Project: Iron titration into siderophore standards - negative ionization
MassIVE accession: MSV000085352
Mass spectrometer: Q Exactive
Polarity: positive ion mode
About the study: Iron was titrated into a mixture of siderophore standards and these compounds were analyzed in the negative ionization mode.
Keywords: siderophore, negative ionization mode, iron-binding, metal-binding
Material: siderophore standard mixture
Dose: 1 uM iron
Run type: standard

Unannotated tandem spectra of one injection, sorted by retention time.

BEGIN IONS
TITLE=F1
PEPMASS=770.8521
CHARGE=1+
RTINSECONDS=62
430.9145 12
362.9260 18
226.9515 100
158.9641 49
90.9772 38
END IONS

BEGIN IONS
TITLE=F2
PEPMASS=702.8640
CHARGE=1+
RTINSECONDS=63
430.9142 6
362.9264 20
226.9515 100
158.9641 49
90.9772 39
END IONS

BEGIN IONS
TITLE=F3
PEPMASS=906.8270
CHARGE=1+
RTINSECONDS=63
430.9147 15
362.9248 14
311.6683 4
226.9516 100
158.9641 47
90.9772 37
END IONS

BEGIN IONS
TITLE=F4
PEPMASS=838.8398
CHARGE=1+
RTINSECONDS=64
430.9135 18
362.9264 26
294.9380 5
226.9515 100
158.9641 44
90.9772 33
END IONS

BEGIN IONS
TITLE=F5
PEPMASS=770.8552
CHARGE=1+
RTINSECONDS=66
430.9146 13
362.9265 23
226.9516 100
158.9641 43
90.9772 32
END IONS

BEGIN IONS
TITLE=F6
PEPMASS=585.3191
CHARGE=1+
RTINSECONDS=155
585.3189 100
568.2957 3
567.3076 2
550.2815 1
549.2972 2
532.2727 1
485.2168 1
468.2764 1
467.2084 11
443.2104 1
439.2134 7
425.1974 5
385.2023 13
368.1763 11
367.1931 3
303.1146 2
300.1141 1
285.1032 2
284.1192 1
241.1130 2
203.0988 1
84.0815 1
END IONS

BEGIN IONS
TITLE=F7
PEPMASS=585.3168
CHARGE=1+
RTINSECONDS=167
585.3191 100
568.2836 3
527.0417 3
467.2088 11
439.2127 8
425.1974 4
404.9495 3
385.2032 13
368.1772 11
303.1121 3
259.3256 3
156.9312 3
149.0262 3
127.0793 3
END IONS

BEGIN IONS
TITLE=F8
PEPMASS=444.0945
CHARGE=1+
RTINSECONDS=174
403.0920 6
398.0884 100
301.0367 12
283.0263 4
199.0165 12
END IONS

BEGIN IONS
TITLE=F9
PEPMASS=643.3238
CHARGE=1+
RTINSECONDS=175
643.3242 100
626.3018 2
625.3071 2
581.3252 2
543.3087 33
525.2988 5
525.2137 4
508.2720 11
497.2180 2
490.2594 3
481.1162 1
444.1940 1
443.2090 6
426.1811 2
425.1996 4
420.8636 1
407.1868 2
84.0813 3
END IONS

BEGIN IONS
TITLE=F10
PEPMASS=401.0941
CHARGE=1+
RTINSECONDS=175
401.0953 100
383.1241 53
383.0835 7
373.1038 7
341.1135 13
323.1045 7
298.0717 6
296.0530 7
293.0676 5
281.0920 17
233.8522 5
226.0491 9
225.0179 12
201.0164 8
198.0180 13
189.0177 5
181.0278 8
180.8198 5
143.0109 6
140.9958 15
131.9952 6
77.8818 5
END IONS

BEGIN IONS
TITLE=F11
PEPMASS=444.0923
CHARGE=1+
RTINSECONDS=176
403.0929 5
398.0884 100
301.0358 14
199.0166 11
END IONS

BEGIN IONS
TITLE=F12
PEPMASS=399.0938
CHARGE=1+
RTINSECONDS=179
399.0914 100
321.0645 44
312.0638 13
304.0377 11
303.0540 30
294.0532 15
290.0434 12
284.0325 16
280.0378 16
272.0327 23
266.0223 17
262.0274 20
238.0271 12
227.0119 14
226.0275 15
211.0165 12
201.0323 61
199.0166 53
184.0060 14
183.0218 19
131.9745 18
112.0761 21
END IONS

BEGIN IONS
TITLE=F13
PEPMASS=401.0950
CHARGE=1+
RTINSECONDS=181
401.0956 100
383.1248 43
373.1024 9
341.1133 16
328.0784 6
323.1035 8
323.0670 6
299.1013 7
298.0720 6
281.0926 15
267.0266 6
236.0331 5
226.0497 8
225.0164 9
203.0330 6
198.0176 9
181.0280 7
173.9935 4
159.0066 7
152.9961 6
140.9958 12
131.9954 7
END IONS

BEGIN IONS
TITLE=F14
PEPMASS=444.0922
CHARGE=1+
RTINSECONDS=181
403.0927 8
398.0884 100
333.0243 4
313.0349 5
301.0356 12
283.0259 5
199.0170 12
END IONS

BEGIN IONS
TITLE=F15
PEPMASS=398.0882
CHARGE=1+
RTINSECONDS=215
398.0883 100
333.0281 3
315.0172 3
313.0362 6
309.0404 4
301.0355 13
291.0315 3
283.0244 4
266.0823 5
265.0797 3
252.0445 3
241.0144 4
224.9966 3
216.0183 4
210.0091 3
199.0167 15
185.0002 3
182.0139 3
166.9901 4
157.9899 4
141.9949 3
77.8923 4
END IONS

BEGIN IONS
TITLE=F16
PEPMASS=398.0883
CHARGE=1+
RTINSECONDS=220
398.0886 100
333.0272 3
313.0357 5
309.0404 5
301.0351 14
291.0287 4
283.0259 5
266.0831 5
265.0790 4
265.0127 3
241.0136 3
216.0192 4
210.0094 3
201.0322 3
199.0166 15
185.0013 5
166.9904 2
157.9900 4
77.8960 2
77.8922 4
77.8874 4
77.8814 4
END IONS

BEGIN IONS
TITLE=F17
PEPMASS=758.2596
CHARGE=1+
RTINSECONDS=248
741.2371 100
713.2413 5
569.1534 15
541.1592 6
512.1309 4
455.1098 6
398.0888 13
370.0927 10
201.0328 7
112.0759 5
END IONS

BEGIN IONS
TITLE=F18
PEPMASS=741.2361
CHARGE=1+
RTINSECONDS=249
741.2375 100
723.2239 5
713.2443 10
586.1815 5
569.1530 31
541.1570 9
512.1326 7
455.1103 13
427.1158 5
398.0880 27
397.0664 7
370.0930 19
278.0593 5
268.0381 4
256.0381 5
240.0426 4
238.0276 5
226.0268 4
201.0321 13
199.0169 9
183.0212 4
112.0760 8
END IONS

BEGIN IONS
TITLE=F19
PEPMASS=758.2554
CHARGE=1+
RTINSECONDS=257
741.2370 100
713.2402 7
569.1541 16
541.1630 10
455.1075 7
427.1198 6
398.0878 11
370.0943 12
225.2293 5
149.0688 7
END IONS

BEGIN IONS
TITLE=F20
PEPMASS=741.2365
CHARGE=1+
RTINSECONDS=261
741.2382 100
713.2444 9
586.1791 6
569.1520 24
541.1581 11
512.1365 8
455.1100 13
398.0875 29
397.0684 6
370.0909 16
307.9915 4
278.0575 4
268.0401 4
266.0233 4
256.0396 5
240.0441 4
238.0286 4
201.0334 9
199.0169 7
168.1026 9
112.0762 9
91.9474 4
END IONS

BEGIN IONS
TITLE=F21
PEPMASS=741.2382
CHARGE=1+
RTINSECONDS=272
741.2368 100
713.2402 14
586.1840 7
569.1575 34
541.1603 10
512.1302 10
455.1090 11
398.0879 30
397.0685 11
370.0944 12
335.1573 8
289.9832 9
287.3549 6
278.0578 8
263.9611 7
201.0321 11
119.1216 6
END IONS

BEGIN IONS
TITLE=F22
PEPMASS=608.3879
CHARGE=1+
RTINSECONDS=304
591.3604 9
177.1120 13
133.0861 58
89.0602 100
87.0446 14
END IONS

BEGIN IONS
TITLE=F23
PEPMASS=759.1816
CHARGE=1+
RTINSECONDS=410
759.1820 100
623.1671 88
579.1411 6
540.1317 12
405.1223 49
404.1141 22
401.8072 5
374.0789 6
365.0687 9
361.0953 11
348.0633 36
311.7590 7
311.7296 11
311.7000 9
311.6667 6
194.0812 9
141.1020 5
110.9668 5
77.9298 9
77.9260 6
END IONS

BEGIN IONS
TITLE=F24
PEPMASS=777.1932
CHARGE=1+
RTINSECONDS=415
777.1946 35
733.1621 15
641.1779 38
623.1634 10
597.1525 100
540.1328 36
522.1141 7
488.1218 9
462.1437 26
460.1288 6
444.1063 8
405.1228 26
404.1143 14
379.1066 15
378.1012 6
377.0927 6
361.0951 7
348.0637 11
311.7333 7
311.7050 9
77.9308 6
77.9271 6
END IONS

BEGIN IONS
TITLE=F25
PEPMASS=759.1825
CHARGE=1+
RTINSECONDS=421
759.1829 100
623.1674 77
605.1575 4
540.1290 10
488.1513 3
405.1223 41
404.1139 25
374.0806 3
365.0681 7
361.0970 8
348.0639 25
347.0572 7
308.0107 3
194.0809 6
137.0232 7
END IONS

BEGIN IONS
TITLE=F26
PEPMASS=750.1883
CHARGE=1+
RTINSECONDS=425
750.1887 100
597.1460 3
549.1454 4
531.1353 30
513.1251 60
495.1148 5
END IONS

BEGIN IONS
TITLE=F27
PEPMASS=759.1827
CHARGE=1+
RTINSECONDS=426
759.1836 100
623.1675 73
605.1608 3
540.1314 10
488.1588 5
471.1342 5
405.1720 3
405.1223 40
404.1152 30
365.0684 9
361.0963 7
348.0643 29
347.0583 8
311.7321 5
311.7004 6
308.0102 4
194.0820 5
137.0237 7
77.9301 4
77.9263 4
END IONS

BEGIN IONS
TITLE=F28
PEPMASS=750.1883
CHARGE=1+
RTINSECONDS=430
750.1882 100
597.1522 3
596.1602 3
549.1420 5
541.1216 3
531.1357 31
513.1246 63
462.1746 3
458.0844 4
432.3476 3
395.1182 3
377.1000 3
311.7196 5
311.6890 6
96.0815 4
77.9271 5
77.9231 4
END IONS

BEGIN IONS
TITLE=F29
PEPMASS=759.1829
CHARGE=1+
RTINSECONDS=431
759.1826 100
626.0333 4
623.1672 75
540.1290 10
522.1199 5
455.1029 4
414.8368 4
405.1221 52
404.1150 22
387.0757 4
365.0685 10
361.0978 7
348.0654 33
347.0561 4
311.7222 6
311.6919 8
311.6616 7
231.1555 4
194.0815 4
137.0237 6
77.9242 6
77.9204 7
END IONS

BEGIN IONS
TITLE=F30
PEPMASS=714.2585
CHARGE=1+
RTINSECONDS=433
714.2584 100
578.2434 32
561.2136 4
560.2250 3
552.9541 3
521.1798 7
495.2048 15
478.1787 9
477.1930 11
422.1525 4
421.1206 4
311.6953 9
311.6618 6
285.1047 6
199.9280 3
194.0813 6
192.0660 8
141.1026 9
137.0236 6
83.9024 2
77.9210 6
77.9168 4
END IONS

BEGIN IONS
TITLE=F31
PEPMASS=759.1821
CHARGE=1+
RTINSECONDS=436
759.1829 100
744.4675 6
623.1664 86
540.1274 7
484.1605 5
405.1233 42
404.1140 28
365.0674 9
348.0651 19
347.0569 14
321.0776 6
298.2397 5
194.0811 7
137.0238 5
END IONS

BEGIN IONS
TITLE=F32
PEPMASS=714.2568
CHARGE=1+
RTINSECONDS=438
714.2579 100
578.2412 34
560.2317 5
521.1879 5
495.2042 12
478.1784 9
477.1952 13
342.1657 4
314.7465 3
285.1049 8
281.0299 3
265.0608 3
214.9874 3
195.2257 3
192.0671 4
137.0241 6
101.0111 3
END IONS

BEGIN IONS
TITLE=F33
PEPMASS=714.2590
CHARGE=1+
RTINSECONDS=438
714.2588 100
610.7335 4
578.2391 25
560.2321 6
521.1835 9
495.2072 12
478.1772 9
477.1969 9
441.3581 3
414.6761 3
385.1708 4
285.1036 6
277.1201 4
251.0448 3
197.8749 4
147.1053 3
141.1023 6
137.0235 5
130.8567 3
91.8854 3
77.8981 4
77.8944 5
END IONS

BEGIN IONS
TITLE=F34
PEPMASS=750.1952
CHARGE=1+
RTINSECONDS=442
750.1871 100
638.7414 6
614.2217 15
549.1522 9
542.5140 6
531.1334 35
521.6279 6
513.1231 46
495.7545 6
354.8067 5
314.0706 6
311.7021 8
311.6742 9
194.0805 6
77.9195 7
END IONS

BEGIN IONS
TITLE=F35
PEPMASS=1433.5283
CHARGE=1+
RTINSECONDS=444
728.2537 100
592.2376 67
548.2114 20
456.2226 10
399.2009 8
END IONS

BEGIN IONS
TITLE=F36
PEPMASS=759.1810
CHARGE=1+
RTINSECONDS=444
759.1830 100
623.1675 79
540.1305 11
488.1548 4
405.1223 45
404.1141 24
403.1083 3
387.0783 3
365.0660 7
361.0972 9
348.0642 26
347.0560 7
330.0549 3
321.0779 4
308.0083 4
204.0793 4
194.0815 6
141.1024 4
137.0232 8
END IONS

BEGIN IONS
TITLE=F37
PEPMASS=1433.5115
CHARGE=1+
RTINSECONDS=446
728.2531 100
592.2368 59
548.2106 15
456.2224 7
399.1998 7
END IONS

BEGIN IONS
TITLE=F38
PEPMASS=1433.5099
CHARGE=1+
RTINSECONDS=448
1227.9454 6
784.3604 6
728.2532 100
598.0955 6
592.2379 48
548.2103 15
512.8510 5
456.2202 7
423.4813 5
399.2025 7
311.6875 7
179.1687 5
123.1469 5
77.9231 8
END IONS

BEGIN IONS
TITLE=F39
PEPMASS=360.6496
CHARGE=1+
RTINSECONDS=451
284.1259 5
277.1185 6
194.0813 6
194.0447 4
192.0653 9
141.1022 10
137.0234 100
END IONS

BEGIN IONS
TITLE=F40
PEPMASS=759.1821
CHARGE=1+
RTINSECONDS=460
759.1831 100
623.1659 75
540.1274 12
405.1230 51
404.1143 27
361.0954 7
348.0650 20
308.0101 11
194.0809 7
77.8933 14
77.8893 8
END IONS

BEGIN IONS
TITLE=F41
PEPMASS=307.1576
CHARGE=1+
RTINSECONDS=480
307.1575 44
283.0849 10
275.0419 6
267.0907 12
261.0143 13
257.0328 39
255.0529 20
247.0129 15
243.0678 13
241.0379 14
239.0585 15
232.9969 13
230.9805 12
229.0016 100
225.0424 10
219.9890 24
214.9856 48
213.0073 23
203.0281 10
197.0116 13
77.9236 7
77.9195 7
END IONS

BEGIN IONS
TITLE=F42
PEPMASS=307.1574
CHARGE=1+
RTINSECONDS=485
307.1588 49
283.0842 7
267.0911 10
261.0166 11
257.0328 29
255.0531 18
248.9927 6
247.0124 17
241.0390 13
239.0598 11
232.9974 12
230.9819 13
229.0237 5
229.0015 100
225.0435 7
219.9884 13
214.9857 44
213.0067 20
198.9923 8
197.0126 9
END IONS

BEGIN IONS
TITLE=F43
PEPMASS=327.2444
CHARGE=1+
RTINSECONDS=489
327.2487 100
311.6746 1
295.2238 1
118.0322 3
95.0856 2
95.0164 31
77.0060 10
END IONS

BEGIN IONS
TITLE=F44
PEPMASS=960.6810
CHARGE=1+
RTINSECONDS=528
353.3033 4
311.7322 4
309.2787 100
133.0863 15
89.0602 28
87.0447 4
END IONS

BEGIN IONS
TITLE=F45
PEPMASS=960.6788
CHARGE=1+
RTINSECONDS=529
311.7339 5
311.7053 5
311.6745 4
309.2786 100
177.1118 5
133.0862 17
95.0862 5
89.0603 32
END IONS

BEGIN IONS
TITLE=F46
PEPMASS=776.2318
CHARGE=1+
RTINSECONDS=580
429.0906 24
415.0340 6
373.0805 10
371.1013 32
359.0285 53
355.0703 100
355.0280 7
341.0186 8
311.6760 9
299.0620 74
297.0821 7
285.0098 61
281.0508 21
268.9797 9
239.0945 6
225.0422 21
223.0636 27
167.0559 21
149.0450 12
91.0579 48
77.9160 7
77.9120 10
END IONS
